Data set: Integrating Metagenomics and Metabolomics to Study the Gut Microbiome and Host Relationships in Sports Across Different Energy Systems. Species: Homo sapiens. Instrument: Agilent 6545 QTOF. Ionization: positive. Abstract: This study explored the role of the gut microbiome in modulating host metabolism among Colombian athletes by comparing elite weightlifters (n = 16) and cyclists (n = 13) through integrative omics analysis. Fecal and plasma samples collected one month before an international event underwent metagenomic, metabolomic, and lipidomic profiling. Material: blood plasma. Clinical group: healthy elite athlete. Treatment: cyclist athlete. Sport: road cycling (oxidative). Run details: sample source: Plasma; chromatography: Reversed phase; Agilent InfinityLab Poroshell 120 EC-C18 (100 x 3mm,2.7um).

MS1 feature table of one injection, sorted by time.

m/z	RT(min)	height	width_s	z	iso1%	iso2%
966.440	9.45	4.5e3	7	-	-	-
1023.534	9.45	4.1e3	7	-	-	-
1086.879	9.45	4.0e3	7	2	197	-
1087.634	9.45	3.6e3	8	-	-	-
1078.877	9.45	3.4e3	9	1	39	49
1016.117	9.45	3.3e3	8	1	46	-
1087.692	9.45	3.2e3	10	1	44	-
416.214	9.45	3.0e3	6	-	-	-
966.282	9.45	2.6e3	5	3	121	-
1078.814	9.45	2.5e3	6	-	-	-
959.280	9.45	2.4e3	9	3	91	-
1082.621	9.45	2.4e3	10	-	-	-
1090.441	9.45	2.2e3	6	-	-	-
1087.758	9.45	2.2e3	8	2	71	-
1082.681	9.45	2.1e3	7	-	-	-
959.219	9.45	2.0e3	13	2	68	-
1015.471	9.45	2.0e3	10	-	-	-
1090.563	9.45	1.9e3	12	-	-	-
702.342	9.45	1.6e3	8	-	-	-
1082.756	9.45	1.6e3	11	-	-	-
1086.063	9.45	1.6e3	16	2	68	-
1018.934	9.45	1.6e3	7	-	-	-
1090.685	9.45	1.5e3	12	-	-	-
1022.944	9.45	1.5e3	12	-	-	-
967.891	9.45	1.4e3	8	-	-	-
758.617	9.45	1.2e3	7	-	-	-
1026.534	9.45	1.1e3	12	-	-	-
1015.765	9.46	6.9e3	8	-	-	-
1015.944	9.46	6.7e3	7	-	-	-
1015.648	9.46	6.1e3	7	-	-	-
1078.939	9.46	4.9e3	9	2	137	-
1016.002	9.46	4.7e3	8	-	-	-
1079.552	9.46	4.4e3	6	-	-	-
966.390	9.46	3.3e3	10	-	-	-
1079.624	9.46	3.0e3	5	1	80	-
258.280	9.46	2.9e3	4	-	-	-
1016.061	9.46	2.9e3	10	-	-	-
966.504	9.46	2.8e3	6	-	-	-
959.391	9.46	2.8e3	8	-	-	-
1023.594	9.46	2.8e3	8	-	-	-
1080.493	9.46	2.5e3	7	-	-	-
959.335	9.46	2.5e3	13	-	-	-
1071.183	9.46	2.4e3	14	-	-	-
1080.434	9.46	2.4e3	6	-	-	-
966.340	9.46	2.2e3	8	3	107	-
1082.366	9.46	2.0e3	7	-	-	-
1088.436	9.46	1.9e3	8	-	-	-
1018.874	9.46	1.5e3	8	-	-	-
288.156	9.46	1.5e3	9	-	-	-
1082.499	9.46	1.4e3	12	-	-	-
1018.994	9.46	1.2e3	5	-	-	-
1080.173	9.46	1.2e3	9	1	64	-
1090.939	9.46	1.2e3	4	-	-	-
1082.240	9.46	1.2e3	5	-	-	-
1092.305	9.46	1.1e3	12	-	-	-
1091.011	9.46	1.1e3	7	-	-	-
1015.885	9.48	7.0e3	7	1	18	-
1079.561	9.48	5.5e3	10	1	34	-
1015.707	9.48	5.5e3	9	-	-	-
1015.824	9.48	5.3e3	12	-	-	-
1071.434	9.48	3.9e3	8	-	-	-
1079.689	9.48	3.5e3	9	-	-	-
1015.533	9.48	3.1e3	5	-	-	-
1087.618	9.48	3.0e3	12	1	55	-
959.505	9.48	2.7e3	7	-	-	-
1023.065	9.48	2.5e3	8	-	-	-
1071.058	9.48	2.5e3	12	-	-	-
1071.371	9.48	2.4e3	11	-	-	-
1016.178	9.48	2.2e3	8	-	-	-
1090.626	9.48	2.1e3	9	-	-	-
1090.372	9.48	2.1e3	11	-	-	-
1023.770	9.48	2.0e3	9	-	-	-
1082.553	9.48	1.9e3	11	-	-	-
1008.292	9.48	1.8e3	8	-	-	-
1072.683	9.48	1.7e3	8	-	-	-
1023.825	9.48	1.6e3	9	1	76	-
1090.813	9.48	1.5e3	9	-	-	-
1071.555	9.48	1.5e3	16	-	-	-
277.253	9.48	1.3e3	12	-	-	-
1008.344	9.48	1.3e3	12	-	-	-
1009.996	9.48	1.3e3	6	-	-	-
1078.208	9.48	1.2e3	9	-	-	-
1082.929	9.48	1.1e3	11	-	-	-
1072.962	9.48	1.1e3	13	-	-	-
1071.680	9.48	1.1e3	8	-	-	-
1015.590	9.50	5.6e3	7	-	-	-
1071.307	9.50	3.4e3	9	-	-	-
1071.120	9.50	2.7e3	11	-	-	-
1008.115	9.50	2.2e3	8	-	-	-
959.551	9.50	2.0e3	11	-	-	-
1024.532	9.50	1.7e3	11	-	-	-
1079.749	9.50	1.6e3	11	-	-	-
433.332	9.50	1.5e3	9	-	-	-
1072.997	9.50	1.4e3	9	-	-	-
1089.570	9.50	1.3e3	9	-	-	-
1085.934	9.50	1.2e3	12	-	-	-
1090.876	9.50	1.1e3	8	-	-	-
1071.001	9.51	2.4e3	6	2	72	-
1072.933	9.51	2.1e3	4	-	-	-
1008.173	9.51	1.7e3	10	-	-	-
